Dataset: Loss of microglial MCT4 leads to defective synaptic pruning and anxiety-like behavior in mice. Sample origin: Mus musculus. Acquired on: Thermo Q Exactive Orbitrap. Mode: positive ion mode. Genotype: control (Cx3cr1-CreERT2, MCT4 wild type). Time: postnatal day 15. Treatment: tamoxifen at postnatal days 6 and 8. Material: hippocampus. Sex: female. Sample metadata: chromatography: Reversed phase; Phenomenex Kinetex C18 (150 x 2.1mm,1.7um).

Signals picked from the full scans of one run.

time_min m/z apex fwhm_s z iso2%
0.03 89.507 2.6e6 2 - -
0.04 102.034 8.5e6 1 - -
0.05 83.060 9.4e6 1 - -
0.07 98.512 1.8e7 9 - -
0.07 79.018 2.5e6 33 - -
0.08 159.969 3.5e6 2 - -
0.12 102.034 1.3e7 9 - -
0.12 81.521 2.6e6 3 - -
0.15 90.526 1.1e7 5 - -
0.16 113.964 1.5e7 6 - -
0.16 83.061 1.0e7 2 - -
0.16 89.507 3.5e6 1 - -
0.16 159.969 3.4e6 5 - -
0.17 98.512 1.8e7 5 1 -
0.20 83.060 8.5e6 2 - -
0.24 102.034 1.3e7 3 1 -
0.24 90.526 1.1e7 4 - -
0.24 89.507 3.7e6 6 - -
0.24 81.521 2.8e6 6 - -
0.25 83.061 9.0e6 3 - -
0.26 102.034 1.3e7 4 - -
0.26 83.060 1.2e7 6 - -
0.27 90.526 1.1e7 3 - -
0.29 83.060 8.8e6 1 - -
0.30 90.526 1.0e7 5 - -
0.33 81.521 2.5e6 7 - -
0.33 89.507 3.4e6 4 - -
0.34 83.060 1.0e7 3 - -
0.36 88.023 8.3e5 9 - -
0.37 81.521 2.4e6 3 - -
0.38 89.507 2.5e6 3 - -
0.40 98.512 1.8e7 2 - -
0.40 113.964 1.7e7 18 - -
0.40 90.526 1.1e7 5 - -
0.40 70.013 1.1e6 9 - -
0.41 83.061 6.6e6 1 - -
0.44 102.034 1.3e7 6 - -
0.44 159.969 3.9e6 17 - -
0.44 81.521 2.5e6 2 - -
0.44 98.512 1.9e7 6 - -
0.46 83.060 1.1e7 3 - -
0.46 159.969 3.7e6 2 - -
0.46 81.521 2.7e6 2 - -
0.46 89.507 3.6e6 4 - -
0.47 88.023 6.7e5 5 - -
0.48 111.039 1.9e6 11 - -
0.49 83.060 1.1e7 2 - -
0.49 90.526 1.1e7 4 - -
0.50 102.034 1.2e7 2 - -
0.53 83.060 9.9e6 2 - -
0.54 89.507 4.4e6 4 - -
0.54 109.023 1.3e6 12 - -
0.55 102.034 1.3e7 7 - -
0.56 89.507 3.9e6 2 - -
0.57 98.512 2.1e7 5 - -
0.57 89.507 4.6e6 1 - -
0.57 81.521 2.7e6 4 - -
0.57 110.020 2.2e7 13 - -
0.57 113.964 1.9e7 4 - -
0.57 131.974 7.1e6 32 - -
0.57 146.165 6.2e6 2 1 -
0.57 159.969 4.1e6 3 - -
0.57 129.139 1.3e6 2 1 -
0.57 70.013 1.1e6 12 - -
0.59 89.507 5.2e6 3 - -
0.59 94.547 1.2e6 2 - -
0.59 94.045 3.9e7 2 1 -
0.59 82.537 2.9e7 2 1 -
0.59 151.036 2.1e7 2 1 14
0.59 123.040 2.0e7 2 1 14
0.59 128.019 7.5e6 2 1 13
0.59 95.044 5.7e6 2 - -
0.59 83.536 4.0e6 2 - -
0.59 100.024 3.7e6 2 1 20
0.59 94.546 3.6e6 2 - -
0.59 83.038 3.4e6 2 - -
0.59 110.009 2.8e6 2 1 12
0.59 141.051 2.6e6 2 1 14
0.59 124.041 2.3e6 2 1 5
0.59 152.036 2.2e6 2 1 7
0.59 164.067 1.8e6 2 1 16
0.59 82.014 1.8e6 2 1 14
0.59 83.039 1.5e6 2 - -
0.59 110.522 1.4e6 2 - -
0.59 71.029 1.0e6 2 - -
0.59 118.035 8.3e5 2 - -
0.59 129.020 7.5e5 2 1 -
0.59 255.939 7.3e5 2 1 18
0.60 72.081 3.5e6 2 1 -
0.60 89.107 2.1e6 2 1 -
0.61 159.969 3.8e6 2 - -
0.61 126.103 1.6e6 2 1 -
0.61 143.997 1.6e6 2 - -
0.61 188.176 8.6e5 2 1 -
0.62 147.113 1.2e7 1 1 -
0.62 156.077 8.2e6 2 1 -
0.62 130.087 7.2e6 1 1 -
0.62 114.061 2.0e6 2 - -
0.62 84.081 1.8e6 1 - -
0.62 121.069 1.8e6 2 - -
0.62 112.555 1.8e6 2 - -
0.62 227.114 9.9e5 2 - -
0.62 241.130 7.1e5 2 - -
0.62 207.051 8.9e5 1 - -
0.62 123.594 8.8e5 2 - -
0.62 169.095 7.1e5 1 - -
0.63 175.119 6.3e6 3 1 -
0.63 90.977 3.7e6 2 - -
0.63 226.952 1.3e6 2 - -
0.63 462.862 1.1e6 2 - -
0.63 320.869 8.1e5 2 - -
0.63 158.964 7.4e5 2 - -
0.63 336.843 6.4e5 2 - -
0.63 122.925 3.9e7 2 1 15
0.63 274.873 1.7e7 1 1 22
0.63 258.899 1.2e7 1 1 14
0.63 290.847 9.5e6 1 1 29
0.63 206.886 6.6e6 2 - -
0.63 190.912 6.5e6 2 - -
0.63 242.926 6.0e6 2 - -
0.63 189.160 4.6e6 2 1 -
0.63 426.822 4.4e6 1 - -
0.63 342.861 4.2e6 1 - -
0.63 410.848 3.7e6 1 1 21
0.63 494.810 3.5e6 1 - -
0.63 358.835 3.3e6 1 - -
0.63 106.951 3.3e6 1 - -
0.63 510.784 2.9e6 1 - -
0.63 442.796 2.5e6 1 - -
0.63 326.887 2.5e6 1 - -
0.63 478.836 2.4e6 1 - -
0.63 394.875 2.0e6 1 - -
0.63 578.771 1.9e6 1 - -
0.63 562.797 1.8e6 1 - -
0.63 174.938 1.6e6 1 - -
0.63 526.758 1.6e6 1 - -
0.63 646.759 1.4e6 1 - -
0.63 208.884 1.4e6 1 - -
0.63 662.733 1.3e6 1 - -
0.63 594.745 1.2e6 1 - -
0.63 546.823 1.2e6 1 - -
0.63 496.808 1.2e6 1 - -
0.63 512.782 1.1e6 1 - -
0.63 428.820 1.1e6 1 - -
0.63 630.785 1.1e6 1 - -
0.63 714.747 1.1e6 1 - -
0.63 730.721 1.1e6 1 - -
0.63 192.910 8.7e5 1 - -
0.63 360.833 8.4e5 1 - -
0.63 444.794 8.2e5 1 - -
0.63 344.859 8.1e5 1 - -
0.63 798.708 7.5e5 1 - -
0.63 814.682 6.9e5 1 - -
0.63 310.913 6.8e5 2 - -
0.63 698.772 6.6e5 1 - -
0.63 614.811 6.5e5 1 - -
0.63 678.707 6.5e5 1 - -
0.64 84.911 1.3e6 2 - -
0.64 222.988 4.8e6 1 - -
0.64 207.015 4.5e6 1 - -
0.64 219.027 1.4e6 1 - -
0.64 201.964 1.0e6 1 - -
0.65 201.934 7.8e6 1 - -
0.65 185.960 6.1e6 2 - -
0.65 76.039 4.1e6 1 - -
0.65 169.986 2.7e6 1 - -
0.65 179.982 1.7e6 2 - -
0.65 296.066 1.6e6 1 - -
0.65 364.904 1.4e6 1 - -
0.65 348.930 1.4e6 1 - -
0.65 203.053 1.3e6 3 - -
0.65 151.048 1.2e6 2 - -
0.65 332.956 9.3e5 1 - -
0.65 203.932 9.3e5 1 - -
0.65 104.107 1.7e8 2 1 -
0.65 104.071 1.3e8 2 1 -
0.65 90.055 2.7e7 3 1 -
0.65 185.033 1.8e7 1 1 7
0.65 163.978 1.7e7 2 1 5
0.65 169.059 1.1e7 2 1 -
0.65 105.110 9.7e6 2 1 -
0.65 106.050 9.3e6 2 1 -
0.65 222.029 3.5e6 2 - -
0.65 293.145 2.4e6 1 - -
0.65 206.055 1.7e6 2 - -
0.65 137.071 1.3e6 1 - -
0.65 435.989 1.1e6 2 - -
0.65 273.018 1.0e6 2 - -
0.65 419.088 7.3e5 2 - -
0.65 150.000 7.1e5 2 - -
0.65 331.070 6.7e5 2 - -
0.66 130.050 2.0e8 2 - -
0.66 147.077 1.8e8 2 1 1
0.66 126.022 6.5e7 3 1 4
0.66 184.073 3.7e7 2 1 -
0.66 90.055 3.0e7 2 1 -
0.66 86.060 3.0e7 1 1 -
0.66 134.045 1.7e7 3 1 -
0.66 120.066 1.1e7 1 - -
0.66 102.055 9.7e6 2 1 -
